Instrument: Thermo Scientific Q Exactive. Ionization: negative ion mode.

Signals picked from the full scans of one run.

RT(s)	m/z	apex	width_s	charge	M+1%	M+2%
992	140.964	1.9e5	3	-	-	-
993	104.035	6.8e4	5	-	-	-
996	147.022	4.3e4	5	-	-	-
998	271.998	8.6e4	122	-	-	-
998	104.035	6.3e4	5	-	-	-
1003	146.909	5.0e4	10	-	-	-
1003	141.070	1.7e5	3	-	-	-
1006	141.070	1.6e5	4	-	-	-
1008	141.071	1.3e5	6	-	-	-
1008	147.023	5.5e4	13	-	-	-
1009	140.963	1.6e5	7	-	-	-
1010	104.035	5.7e4	8	-	-	-
1011	141.069	1.3e5	3	-	-	-
1012	140.964	1.4e5	16	-	-	-
1013	76.970	1.4e5	54	-	-	-
1013	121.014	3.8e4	39	-	-	-
1014	282.958	3.9e4	50	-	-	-
1015	146.909	5.3e4	30	-	-	-
1017	104.035	4.5e4	6	-	-	-
1019	211.882	4.9e4	42	-	-	-
1019	173.957	4.2e4	19	1	16	-
1020	154.940	4.2e4	27	-	-	-
1021	155.065	5.7e4	45	-	-	-
1023	147.022	5.0e4	9	-	-	-
1025	104.035	4.8e4	7	-	-	-
1027	146.908	5.2e4	15	-	-	-
1029	76.970	1.6e5	24	-	-	-
1029	140.963	1.2e5	5	-	-	-
1031	147.023	4.8e4	7	-	-	-
1033	140.963	1.1e5	9	-	-	-
1034	154.941	4.1e4	15	-	-	-
1036	155.063	4.1e4	5	-	-	-
1038	141.070	1.1e5	6	-	-	-
1038	147.022	4.9e4	5	-	-	-
1038	260.976	4.1e4	49	-	-	-
1044	141.070	1.0e5	9	-	-	-
1044	173.176	4.2e4	6	-	-	-
1048	155.065	5.4e4	4	-	-	-
1048	146.908	4.0e4	3	-	-	-
1049	255.107	2.0e5	35	-	-	-
1049	258.082	7.7e4	34	-	-	-
1049	145.154	6.4e4	2	-	-	-
1051	76.970	1.7e5	20	-	-	-
1051	156.998	1.3e5	95	-	-	-
1051	141.070	9.4e4	4	-	-	-
1051	173.177	7.2e4	5	-	-	-
1051	145.041	5.9e4	3	-	-	-
1051	140.963	5.6e4	3	-	-	-
1051	248.072	4.0e4	51	-	-	-
1052	104.035	4.0e4	16	-	-	-
1052	369.198	3.9e4	25	-	-	-
1053	145.042	1.2e5	3	-	-	-
1053	140.963	9.6e4	9	-	-	-
1053	154.940	4.7e4	11	-	-	-
1055	196.994	2.0e5	104	-	-	-
1055	132.086	9.6e4	38	-	-	-
1055	141.070	8.7e4	4	-	-	-
1056	174.107	4.1e5	38	1	7	-
1056	156.078	1.6e5	35	-	-	-
1056	174.101	8.9e4	36	-	-	-
1056	187.128	4.8e4	28	-	-	-
1057	230.076	1.0e5	29	-	-	-
1057	241.086	7.6e4	40	-	-	-
1057	341.192	5.6e4	25	-	-	-
1058	320.047	1.5e5	73	-	-	-
1058	195.086	6.7e4	35	-	-	-
1058	236.100	5.3e4	40	-	-	-
1058	319.063	5.2e4	39	-	-	-
1058	145.042	1.5e5	4	-	-	-
1058	155.065	6.5e4	12	-	-	-
1058	398.123	4.0e4	44	-	-	-
1059	217.058	8.5e4	41	-	-	-
1061	227.101	2.4e5	38	1	9	-
1061	76.970	1.7e5	28	-	-	-
1061	141.070	8.8e4	5	-	-	-
1062	271.081	5.2e4	71	-	-	-
1062	174.954	3.7e4	95	-	-	-
1063	145.154	1.4e5	11	-	-	-
1063	145.043	1.3e5	8	1	9	-
1063	141.070	8.2e4	15	-	-	-
1063	173.177	6.4e4	7	-	-	-
1064	173.032	7.2e4	5	-	-	-
1065	141.070	7.5e4	3	-	-	-
1067	140.964	9.1e4	15	-	-	-
1067	147.102	4.8e4	30	-	-	-
1068	145.042	1.5e5	10	-	-	-
1068	173.031	6.6e4	12	-	-	-
1068	154.940	4.4e4	12	-	-	-
1068	293.063	5.5e4	64	-	-	-
1068	146.909	3.7e4	15	-	-	-
1071	145.153	1.3e5	13	-	-	-
1071	173.176	5.7e4	12	-	-	-
1072	96.939	3.9e4	16	-	-	-
1073	140.963	7.4e4	13	-	-	-
1075	155.065	4.1e4	6	-	-	-
1076	145.042	1.1e5	5	-	-	-
1076	265.057	6.7e4	64	-	-	-
1077	145.154	9.6e4	7	-	-	-
1080	145.042	8.7e4	9	-	-	-
1080	173.031	4.0e4	19	-	-	-
1083	145.153	8.1e4	6	-	-	-
1083	355.978	7.9e4	103	-	-	-
1083	141.070	7.4e4	7	-	-	-
1083	155.063	4.2e4	7	-	-	-
1083	145.043	5.7e4	4	-	-	-
1085	154.941	3.7e4	7	-	-	-
1089	154.940	4.2e4	10	-	-	-
1090	140.963	7.0e4	10	-	-	-
1090	96.939	5.5e4	10	-	-	-
1092	76.970	1.5e5	30	-	-	-
1094	140.964	4.5e4	5	-	-	-
1094	96.939	4.3e4	6	-	-	-
1095	141.070	6.7e4	10	-	-	-
1095	155.063	4.1e4	11	-	-	-
1097	279.000	5.8e4	103	-	-	-
1098	145.042	4.5e4	6	-	-	-
1101	96.939	6.5e4	5	-	-	-
1101	140.963	6.0e4	4	-	-	-
1104	97.000	5.1e4	11	-	-	-
1104	145.042	4.7e4	17	-	-	-
1104	145.154	3.9e4	10	-	-	-
1107	96.939	7.1e4	8	-	-	-
1107	140.963	5.8e4	11	-	-	-
1107	154.940	4.1e4	15	-	-	-
1109	97.000	7.4e4	5	-	-	-
1109	315.927	4.2e4	47	-	-	-
1113	140.964	4.1e4	6	-	-	-
1117	154.940	4.2e4	18	-	-	-
1121	97.000	8.2e4	9	-	-	-
1130	96.939	7.2e4	5	-	-	-
1131	96.960	4.1e4	12	-	-	-
1132	96.939	8.9e4	3	-	-	-
